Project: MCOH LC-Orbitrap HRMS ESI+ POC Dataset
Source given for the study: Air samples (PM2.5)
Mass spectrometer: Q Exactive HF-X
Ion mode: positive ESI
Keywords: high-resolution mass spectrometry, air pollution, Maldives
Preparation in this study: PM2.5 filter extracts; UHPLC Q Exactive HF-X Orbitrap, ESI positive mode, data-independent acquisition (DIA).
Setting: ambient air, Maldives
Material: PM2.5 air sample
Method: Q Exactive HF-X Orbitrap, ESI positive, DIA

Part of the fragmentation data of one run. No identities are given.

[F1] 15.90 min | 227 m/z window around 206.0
51.023:5 53.039:8 55.055:27 57.070:12 59.049:6 62.982:6 65.039:10 67.054:11 69.070:12 71.086:4 77.041:6 78.999:24 79.059:12 81.077:13 83.093:15 91.059:15 93.074:7 95.054:12 95.090:11 97.105:7 98.988:14 100.079:5 100.116:100 101.118:6 105.046:5 105.071:9 107.050:16 107.087:6 109.101:7 111.021:4 115.054:5 121.101:5 135.117:5 149.024:6 149.060:5 181.086:7

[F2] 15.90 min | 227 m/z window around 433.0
55.055:100 57.070:28 67.054:30 69.070:23 71.086:13 73.047:9 79.059:20 81.077:29 82.073:9 83.057:9 83.093:34 85.108:9 89.066:10 91.060:29 93.074:12 95.054:7 95.090:27 97.105:13 98.988:32 100.079:9 100.116:66 105.071:24 107.050:17 109.101:15 111.044:12 121.101:9 123.117:9 133.086:8 135.117:7 149.060:9 165.070:10 182.154:15 195.116:12 210.149:16 227.175:8 343.307:7

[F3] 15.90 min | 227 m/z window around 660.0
55.055:48 57.070:35 67.054:32 69.070:46 70.065:9 71.086:16 73.047:12 79.059:15 81.077:40 83.093:42 89.066:7 91.059:21 91.063:8 93.074:18 95.090:39 97.105:15 100.079:7 100.116:95 105.071:10 107.050:12 107.087:13 109.101:18 111.044:14 121.101:13 128.071:12 135.117:8 141.070:13 182.154:44 197.060:10 209.165:19 210.149:30 549.489:7 575.503:100 576.507:40 577.511:9 581.176:12

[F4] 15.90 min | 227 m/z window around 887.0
71.086:79 73.047:43 79.059:18 81.077:70 83.093:49 85.108:71 86.103:36 87.050:44 89.066:40 91.060:56 91.063:60 93.074:26 95.090:100 97.105:41 105.071:23 107.087:27 109.101:68 119.086:21 121.101:33 123.117:33 124.938:19 128.954:34 133.101:18 135.117:22 154.087:43 164.921:24 167.056:43 167.980:51 184.074:56 185.991:18 186.113:25 249.158:22 579.536:21 760.487:19 866.621:20 880.834:22

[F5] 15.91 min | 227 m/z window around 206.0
51.023:6 53.003:5 53.039:8 55.055:29 57.070:11 59.049:7 62.982:6 65.039:9 67.054:12 69.070:11 71.086:4 77.041:6 78.999:25 79.059:12 81.077:13 83.093:14 91.060:16 93.074:6 95.053:14 95.090:12 97.105:7 98.988:14 100.079:4 100.116:100 101.118:6 105.046:5 105.071:9 107.050:16 107.087:8 109.101:7 115.054:6 121.101:6 128.062:4 149.024:7 149.060:6 181.086:4

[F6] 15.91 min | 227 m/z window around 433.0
55.055:100 57.070:30 67.054:28 69.070:21 71.086:16 73.047:9 79.059:20 81.077:32 82.073:10 83.057:12 83.093:36 85.108:10 89.066:11 91.060:32 93.074:12 95.090:28 97.105:12 98.988:33 100.079:10 100.116:64 105.071:29 107.050:15 107.087:8 109.101:17 111.044:12 111.117:8 121.101:8 123.117:10 133.086:10 149.060:10 165.070:10 182.154:14 195.116:11 210.149:19 227.175:8 343.307:9

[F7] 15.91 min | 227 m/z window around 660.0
55.055:44 57.070:29 67.054:30 69.070:42 70.065:8 71.086:15 73.047:11 79.059:14 81.077:39 83.093:39 85.108:9 89.066:7 91.059:20 93.074:17 95.090:38 97.105:14 100.116:94 105.071:8 107.050:11 107.087:12 109.101:17 111.044:12 121.101:13 128.071:11 135.117:8 139.087:7 141.070:11 182.154:47 197.060:9 209.165:19 210.149:29 549.488:7 575.503:100 576.507:42 577.510:9 581.176:12

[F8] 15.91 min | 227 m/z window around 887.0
71.086:81 73.047:45 79.059:19 81.077:72 83.093:52 85.108:67 86.103:37 87.050:44 89.066:37 91.060:58 91.063:67 93.074:27 95.090:100 97.105:42 105.071:24 107.087:31 109.101:67 119.086:23 121.101:34 123.117:35 124.938:22 128.954:41 133.101:20 135.117:23 154.086:34 164.921:28 167.056:47 167.980:57 184.074:54 185.991:21 237.080:18 249.158:23 579.535:21 760.487:19 866.621:39 880.834:22

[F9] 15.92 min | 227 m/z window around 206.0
51.023:6 53.039:7 55.055:26 57.070:12 59.049:6 62.982:7 65.039:9 67.054:12 69.070:9 71.086:5 77.041:4 78.999:25 79.059:12 81.077:13 83.093:14 91.059:14 93.074:6 95.053:14 95.090:11 97.105:5 98.988:15 100.079:5 100.115:100 101.118:6 105.046:4 105.071:8 107.050:15 107.087:5 109.101:8 115.054:5 121.101:4 149.023:7 149.060:4 178.078:4 181.086:5 193.101:4

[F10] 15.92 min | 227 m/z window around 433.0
55.055:100 57.070:32 67.054:28 69.070:21 71.086:17 73.047:9 79.059:18 81.077:31 82.073:9 83.057:12 83.093:35 85.108:9 89.066:10 91.060:29 93.074:12 95.090:28 97.105:10 98.988:33 100.079:11 100.116:70 105.071:25 107.050:17 107.087:8 109.101:17 111.044:12 121.101:7 123.117:11 133.086:9 149.060:8 165.070:8 182.154:14 195.116:8 210.149:18 227.175:9 343.307:8 353.266:7

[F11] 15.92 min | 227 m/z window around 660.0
55.055:45 57.070:31 67.054:30 69.070:41 70.065:8 71.086:15 73.047:11 79.059:15 81.077:36 83.093:40 85.108:9 89.066:8 91.059:21 93.074:18 95.090:38 97.105:14 100.116:100 101.118:7 105.071:9 107.050:10 107.087:11 109.101:19 111.044:13 120.966:7 121.101:14 128.071:12 135.117:8 141.070:10 182.154:51 197.060:8 209.165:20 210.149:33 575.503:88 576.507:34 577.510:8 581.176:9

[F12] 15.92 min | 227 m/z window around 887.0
71.086:80 73.047:42 81.077:74 83.093:49 85.108:73 86.103:38 87.050:44 89.066:40 91.060:61 91.063:65 93.074:27 95.090:100 97.105:42 105.071:26 107.087:29 109.101:70 119.086:23 121.101:35 123.117:35 124.938:22 128.954:44 133.101:19 135.117:25 154.086:27 164.921:28 167.056:46 167.980:55 184.074:56 185.991:20 249.158:24 579.536:21 760.487:25 866.621:66 867.624:32 880.834:25 885.789:20
